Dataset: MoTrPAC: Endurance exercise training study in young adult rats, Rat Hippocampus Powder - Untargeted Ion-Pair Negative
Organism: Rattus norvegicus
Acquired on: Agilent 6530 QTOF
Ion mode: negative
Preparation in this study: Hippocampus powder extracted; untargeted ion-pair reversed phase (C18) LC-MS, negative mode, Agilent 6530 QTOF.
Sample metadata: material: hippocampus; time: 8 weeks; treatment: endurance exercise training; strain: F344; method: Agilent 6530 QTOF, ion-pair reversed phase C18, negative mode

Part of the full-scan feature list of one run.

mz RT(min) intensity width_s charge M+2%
947.070 13.55 1.0e3 22 - -
741.042 13.57 2.2e3 48 - -
669.030 13.57 2.0e3 31 - -
510.130 13.57 1.9e3 5 - -
702.063 13.57 1.9e3 9 - -
701.039 13.57 1.9e3 8 - -
737.045 13.57 1.8e3 45 - -
703.040 13.57 1.7e3 32 - -
903.063 13.57 1.7e3 20 - -
857.058 13.57 1.5e3 20 - -
802.049 13.57 1.5e3 16 - -
902.071 13.57 1.4e3 6 - -
532.111 13.57 1.4e3 7 - -
627.024 13.57 1.2e3 6 - -
929.069 13.57 1.1e3 24 - -
787.050 13.59 2.5e3 35 - -
777.042 13.59 2.5e3 39 1 -
789.043 13.59 2.5e3 24 - -
875.053 13.59 1.8e3 22 - -
617.087 13.59 1.7e3 8 - -
887.051 13.59 1.7e3 19 1 -
865.059 13.59 1.6e3 42 1 -
752.055 13.59 1.6e3 22 - -
691.036 13.59 1.6e3 29 - -
897.039 13.59 1.6e3 9 - -
901.052 13.59 1.4e3 6 - -
862.067 13.59 1.3e3 17 - -
724.059 13.59 1.2e3 7 - -
728.053 13.59 1.2e3 12 - -
931.067 13.59 1.1e3 20 1 -
672.033 13.59 1.0e3 8 - -
597.025 13.59 1.0e3 7 - -
623.025 13.59 1.0e3 13 - -
819.054 13.60 2.3e3 22 - -
751.034 13.60 2.2e3 22 - -
733.039 13.60 2.1e3 35 1 -
807.047 13.60 2.1e3 21 - -
705.042 13.60 2.0e3 29 1 -
675.037 13.60 2.0e3 18 - -
755.037 13.60 1.8e3 21 - -
841.053 13.60 1.8e3 27 - -
800.055 13.60 1.4e3 16 - -
776.056 13.60 1.2e3 12 - -
780.049 13.60 1.2e3 21 - -
982.026 13.60 1.2e3 13 - -
615.027 13.60 1.1e3 17 - -
921.073 13.60 1.1e3 18 - -
743.042 13.62 2.4e3 23 - -
793.048 13.62 2.2e3 37 - -
815.049 13.62 2.2e3 31 1 -
821.055 13.62 2.2e3 20 - -
757.041 13.62 2.2e3 28 - -
769.046 13.62 2.1e3 35 - -
829.051 13.62 2.1e3 25 - -
729.039 13.62 2.1e3 43 1 -
785.048 13.62 2.0e3 20 - -
783.045 13.62 2.0e3 23 - -
849.062 13.62 1.7e3 15 - -
874.069 13.62 1.3e3 10 - -
884.062 13.62 1.2e3 19 - -
712.045 13.62 1.2e3 8 - -
674.043 13.62 1.0e3 15 - -
601.022 13.62 9.7e2 20 - -
448.174 13.64 3.6e3 7 - -
797.050 13.64 2.2e3 35 - -
759.038 13.64 2.1e3 25 - -
445.199 13.64 2.1e3 6 - -
727.036 13.64 2.0e3 46 - -
761.035 13.64 2.0e3 22 - -
747.034 13.64 1.9e3 23 - -
721.040 13.64 1.8e3 34 - -
673.031 13.64 1.8e3 30 - -
795.044 13.64 1.7e3 9 - -
750.055 13.64 1.6e3 17 - -
643.027 13.64 1.5e3 20 - -
788.048 13.64 1.4e3 41 - -
655.024 13.64 1.3e3 11 - -
720.043 13.64 1.2e3 11 - -
848.047 13.64 1.2e3 13 - -
935.065 13.64 1.0e3 17 - -
644.048 13.64 9.3e2 14 - -
967.070 13.64 9.3e2 20 - -
775.043 13.65 2.5e3 21 - -
771.048 13.65 2.1e3 24 1 105
701.027 13.65 2.1e3 13 - -
851.052 13.65 2.0e3 4 - -
847.054 13.65 2.0e3 38 - -
843.052 13.65 1.7e3 48 - -
871.055 13.65 1.7e3 38 - -
726.044 13.65 1.6e3 28 - -
663.038 13.65 1.6e3 14 - -
879.051 13.65 1.4e3 8 - -
702.045 13.65 1.4e3 8 - -
738.047 13.65 1.4e3 30 - -
277.180 13.65 1.3e3 10 - -
917.055 13.65 1.2e3 11 - -
430.290 13.65 1.2e3 7 - -
742.045 13.65 1.2e3 26 - -
909.067 13.65 1.2e3 14 - -
955.057 13.65 1.2e3 45 - -
828.063 13.65 1.1e3 15 - -
906.061 13.65 1.1e3 15 - -
923.074 13.65 1.1e3 9 - -
700.061 13.65 1.1e3 6 - -
529.137 13.65 9.8e2 7 - -
937.076 13.65 9.3e2 9 - -
660.046 13.65 9.2e2 11 - -
670.038 13.65 9.1e2 19 - -
362.159 13.67 3.5e3 5 - -
791.043 13.67 3.0e3 30 1 -
359.184 13.67 2.5e3 5 - -
715.040 13.67 2.5e3 28 - -
693.028 13.67 2.4e3 24 - -
811.051 13.67 2.2e3 28 - -
836.059 13.67 1.7e3 17 - -
873.061 13.67 1.6e3 26 - -
665.031 13.67 1.5e3 23 1 81
875.064 13.67 1.5e3 16 - -
744.045 13.67 1.4e3 33 - -
657.028 13.67 1.3e3 22 - -
706.036 13.67 1.3e3 12 - -
726.030 13.67 1.2e3 8 - -
768.046 13.67 1.2e3 10 - -
915.081 13.67 1.2e3 5 - -
740.057 13.67 1.1e3 9 - -
926.064 13.67 9.2e2 6 - -
682.034 13.67 8.9e2 11 - -
723.033 13.69 2.3e3 27 - -
765.044 13.69 2.3e3 22 1 -
831.055 13.69 2.1e3 19 - -
833.046 13.69 1.8e3 19 - -
806.052 13.69 1.7e3 24 - -
758.051 13.69 1.6e3 41 - -
764.043 13.69 1.5e3 20 - -
901.065 13.69 1.5e3 8 1 -
798.051 13.69 1.5e3 21 - -
756.044 13.69 1.4e3 23 - -
722.042 13.69 1.4e3 11 - -
846.083 13.69 1.2e3 6 - -
100.934 13.69 9.6e2 10 - -
719.030 13.70 2.5e3 14 - -
779.045 13.70 2.2e3 37 1 -
823.052 13.70 2.2e3 21 1 -
799.053 13.70 2.0e3 21 - -
815.044 13.70 2.0e3 16 - -
774.051 13.70 1.6e3 42 - -
721.032 13.70 1.5e3 10 - -
713.037 13.70 1.5e3 16 - -
637.019 13.70 1.5e3 4 - -
872.055 13.70 1.5e3 29 - -
911.048 13.70 1.3e3 20 - -
613.018 13.70 1.2e3 8 - -
899.073 13.70 1.1e3 17 - -
676.036 13.70 1.0e3 10 - -
609.021 13.70 1.0e3 14 - -
743.044 13.72 2.0e3 5 - -
881.066 13.72 1.6e3 13 1 -
852.065 13.72 1.6e3 29 - -
657.041 13.72 1.4e3 16 - -
790.045 13.72 1.3e3 19 - -
748.047 13.72 1.3e3 5 - -
913.051 13.72 1.2e3 10 - -
907.064 13.72 1.2e3 24 - -
930.077 13.72 1.1e3 14 - -
786.057 13.74 1.5e3 24 - -
844.069 13.74 1.4e3 22 - -
894.070 13.74 1.3e3 32 - -
641.015 13.74 1.0e3 13 - -
912.074 13.74 9.9e2 10 - -
757.525 13.75 3.6e3 5 1 -
796.495 13.75 2.3e3 6 - -
745.039 13.75 2.2e3 31 - -
763.035 13.75 2.2e3 54 - -
711.037 13.75 2.0e3 51 - -
689.030 13.75 1.5e3 23 - -
544.467 13.75 1.3e3 5 - -
814.069 13.75 1.3e3 9 - -
885.066 13.75 1.3e3 13 - -
864.064 13.75 1.2e3 31 - -
910.062 13.75 1.1e3 29 - -
647.020 13.75 1.0e3 9 - -
977.066 13.75 9.2e2 6 - -
945.056 13.75 9.0e2 9 - -
525.344 13.77 3.4e3 6 1 -
656.831 13.77 3.3e3 37 - -
995.658 13.77 1.9e3 4 1 -
785.044 13.77 1.8e3 12 - -
231.944 13.77 1.6e3 54 - -
876.063 13.77 1.3e3 15 - -
754.062 13.77 1.1e3 4 - -
832.593 13.77 1.0e3 4 - -
951.050 13.77 9.4e2 7 - -
811.042 13.79 1.9e3 9 - -
781.047 13.79 1.8e3 35 1 81
835.569 13.79 1.6e3 7 - -
870.062 13.79 1.5e3 30 - -
826.050 13.79 1.5e3 20 - -
567.389 13.79 1.4e3 5 - -
862.076 13.79 1.3e3 8 - -
681.020 13.79 1.1e3 12 - -
